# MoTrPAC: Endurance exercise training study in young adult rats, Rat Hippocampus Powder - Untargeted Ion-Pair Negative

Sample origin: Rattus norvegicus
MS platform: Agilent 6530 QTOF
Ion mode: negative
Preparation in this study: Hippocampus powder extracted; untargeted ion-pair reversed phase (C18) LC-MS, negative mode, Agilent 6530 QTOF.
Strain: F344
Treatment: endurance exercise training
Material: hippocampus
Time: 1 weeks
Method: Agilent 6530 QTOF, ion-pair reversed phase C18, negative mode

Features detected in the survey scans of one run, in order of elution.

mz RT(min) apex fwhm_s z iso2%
580.126 7.52 1.4e3 6 - -
524.978 7.52 1.1e3 15 - -
550.113 7.52 1.1e3 10 - -
914.099 7.52 9.6e2 14 - -
350.109 7.54 1.8e3 8 - -
602.108 7.54 1.5e3 6 - -
587.003 7.56 1.8e3 12 - -
1052.951 7.56 1.3e3 33 - -
342.076 7.56 9.9e2 6 - -
468.988 7.56 9.8e2 6 - -
572.093 7.56 9.7e2 4 - -
432.112 7.56 9.5e2 10 - -
415.002 7.57 1.0e3 12 - -
217.003 7.57 1.0e3 18 - -
621.005 7.57 9.3e2 17 - -
511.022 7.59 1.6e3 9 - -
59.015 7.59 1.5e3 30 - -
580.982 7.59 1.1e3 12 - -
516.956 7.59 9.7e2 15 - -
630.990 7.59 9.6e2 18 - -
503.040 7.61 9.7e2 10 - -
99.926 7.61 9.6e2 19 - -
532.993 7.61 9.2e2 10 - -
134.894 7.62 1.7e3 3 - -
522.964 7.62 1.2e3 7 - -
654.994 7.62 9.8e2 13 - -
505.001 7.64 2.2e3 14 - -
221.031 7.64 1.7e3 9 - -
132.924 7.64 1.4e3 13 - -
480.986 7.64 1.2e3 11 - -
469.029 7.64 1.0e3 19 - -
456.994 7.64 9.7e2 8 - -
577.014 7.64 9.5e2 7 - -
598.963 7.66 9.1e2 14 - -
608.116 7.67 3.4e3 6 - -
622.117 7.67 1.8e3 6 - -
422.999 7.67 1.7e3 27 - -
485.057 7.67 1.4e3 7 - -
728.097 7.67 1.3e3 4 - -
500.004 7.67 1.1e3 9 - -
400.080 7.69 4.2e3 7 1 -
482.083 7.69 4.0e3 7 1 -
779.186 7.69 3.1e3 5 1 -
726.103 7.69 2.6e3 5 - -
564.085 7.69 2.2e3 5 - -
630.098 7.69 2.2e3 8 - -
463.075 7.69 2.2e3 5 - -
801.164 7.69 1.9e3 5 - -
748.083 7.69 1.7e3 4 - -
580.051 7.69 1.7e3 6 - -
651.035 7.69 1.7e3 5 - -
372.170 7.69 1.2e3 22 - -
1046.059 7.69 1.1e3 8 - -
558.068 7.69 1.0e3 6 - -
704.985 7.69 1.0e3 7 - -
604.976 7.69 9.7e2 7 - -
476.068 7.71 2.5e3 9 - -
303.033 7.71 2.4e3 6 - -
478.023 7.71 2.3e3 6 - -
498.054 7.71 2.2e3 7 - -
706.118 7.71 2.0e3 5 - -
757.202 7.71 1.9e3 4 1 -
1008.113 7.71 1.7e3 5 1 -
964.128 7.71 1.7e3 8 - -
214.181 7.71 1.4e3 18 - -
622.987 7.71 1.3e3 19 - -
742.066 7.71 1.2e3 5 - -
1061.192 7.71 1.2e3 4 - -
934.094 7.71 1.1e3 6 - -
646.089 7.71 1.0e3 7 - -
676.077 7.71 1.0e3 7 - -
494.200 7.71 1.0e3 7 - -
705.005 7.71 9.9e2 11 - -
682.090 7.72 4.1e3 8 1 -
607.027 7.72 4.1e3 4 - -
920.137 7.72 2.7e3 8 1 37
438.994 7.72 2.5e3 9 - -
520.996 7.72 2.5e3 13 - -
986.130 7.72 2.5e3 6 1 -
942.124 7.72 2.1e3 7 - -
603.000 7.72 2.1e3 10 - -
358.948 7.72 1.9e3 9 - -
609.018 7.72 1.7e3 10 - -
867.054 7.72 1.4e3 6 1 -
889.041 7.72 1.4e3 9 - -
629.008 7.72 1.1e3 7 - -
890.128 7.72 1.0e3 5 - -
912.107 7.72 1.0e3 6 - -
958.090 7.72 1.0e3 8 - -
356.992 7.72 9.7e2 6 - -
780.070 7.72 9.6e2 7 - -
585.045 7.74 4.1e3 6 1 -
563.061 7.74 2.7e3 8 - -
445.010 7.74 2.5e3 9 - -
563.016 7.74 2.1e3 8 - -
363.008 7.74 1.9e3 10 - -
489.040 7.74 1.6e3 14 - -
423.024 7.74 1.4e3 7 - -
496.193 7.74 1.3e3 10 - -
704.066 7.74 1.3e3 8 - -
